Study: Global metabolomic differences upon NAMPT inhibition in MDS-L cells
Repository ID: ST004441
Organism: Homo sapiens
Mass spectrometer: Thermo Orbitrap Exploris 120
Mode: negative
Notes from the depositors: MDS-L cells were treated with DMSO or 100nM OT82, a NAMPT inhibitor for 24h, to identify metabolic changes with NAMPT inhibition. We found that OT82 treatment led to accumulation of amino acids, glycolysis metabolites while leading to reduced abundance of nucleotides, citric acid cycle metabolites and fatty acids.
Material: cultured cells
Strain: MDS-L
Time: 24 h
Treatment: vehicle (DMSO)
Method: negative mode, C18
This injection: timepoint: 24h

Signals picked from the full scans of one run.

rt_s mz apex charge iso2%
33 147.030 3.4e5 - -
33 403.008 1.4e5 - -
33 216.854 1.3e5 - -
33 287.982 1.0e5 - -
33 232.939 1.0e5 - -
33 334.026 4.6e4 - -
33 246.955 3.8e4 - -
33 536.069 3.7e4 - -
33 326.021 2.8e4 - -
33 191.020 3.2e5 - -
33 101.024 2.6e5 - -
33 268.916 1.9e5 - -
33 306.067 1.8e5 2 -
33 165.019 7.5e4 - -
33 333.029 7.5e4 - -
33 419.987 4.7e4 - -
33 567.053 3.7e4 - -
33 94.030 3.5e4 - -
33 316.060 3.3e4 - -
34 178.973 3.5e5 - -
34 194.901 3.0e5 - -
34 401.051 1.8e5 - -
34 213.908 1.8e5 - -
34 212.911 1.4e5 - -
34 318.512 1.2e5 - -
34 164.957 1.2e5 - -
34 72.009 1.1e5 - -
34 517.965 8.7e4 - -
34 336.888 8.4e4 - -
34 290.966 8.0e4 - -
34 216.919 6.6e4 - -
34 462.067 4.6e4 - -
34 214.906 4.5e4 - -
34 254.959 3.2e5 - -
34 418.030 2.2e5 - -
34 86.025 1.7e5 - -
34 194.928 1.6e5 - -
34 236.948 1.3e5 - -
34 238.981 8.3e4 - -
34 87.045 8.0e4 - -
34 349.841 7.2e4 - -
34 240.943 7.1e4 - -
34 180.900 6.8e4 - -
34 288.448 6.0e4 - -
34 266.958 5.9e4 - -
34 348.843 5.6e4 - -
34 302.534 3.0e5 - -
34 230.530 1.7e5 - -
34 226.030 1.7e5 - -
34 269.436 1.6e5 - -
34 532.841 1.2e5 - -
34 434.864 1.1e5 - -
34 216.051 7.3e4 - -
34 288.947 5.8e4 - -
34 646.783 5.4e4 - -
34 225.538 5.0e4 - -
34 614.143 4.4e4 - -
34 418.039 1.7e5 - -
34 159.528 9.2e4 - -
35 135.895 2.9e5 - -
35 132.900 1.6e5 - -
35 80.002 7.8e4 - -
35 610.800 7.3e4 - -
35 500.972 7.1e4 - -
35 178.884 2.8e5 - -
35 388.944 2.7e5 - -
35 512.823 2.2e5 - -
35 198.893 1.7e5 - -
35 566.051 1.6e5 - -
35 607.078 1.6e5 - -
35 272.018 1.5e5 - -
35 384.820 8.0e4 - -
35 417.021 6.6e4 - -
35 275.088 5.7e4 - -
35 338.989 3.0e5 - -
35 706.813 1.6e5 - -
35 170.046 1.0e5 - -
35 281.448 8.6e4 - -
35 709.122 3.1e5 - -
35 402.011 2.8e5 - -
35 175.025 2.1e5 - -
35 325.520 1.8e5 - -
35 318.424 1.1e5 - -
35 173.046 1.0e5 - -
35 261.073 6.8e4 - -
36 98.967 1.5e5 - -
36 120.032 1.4e5 - -
36 464.937 1.1e5 - -
36 481.977 2.8e5 - -
36 85.004 1.5e5 - -
36 95.962 1.1e5 - -
36 270.988 9.5e4 - -
36 288.839 8.9e4 - -
36 807.098 8.9e4 - -
36 266.968 4.0e5 - -
36 145.014 3.6e5 - -
36 98.956 3.6e5 - -
36 319.044 3.4e5 - -
36 114.020 3.4e5 - -
36 236.903 1.2e5 - -
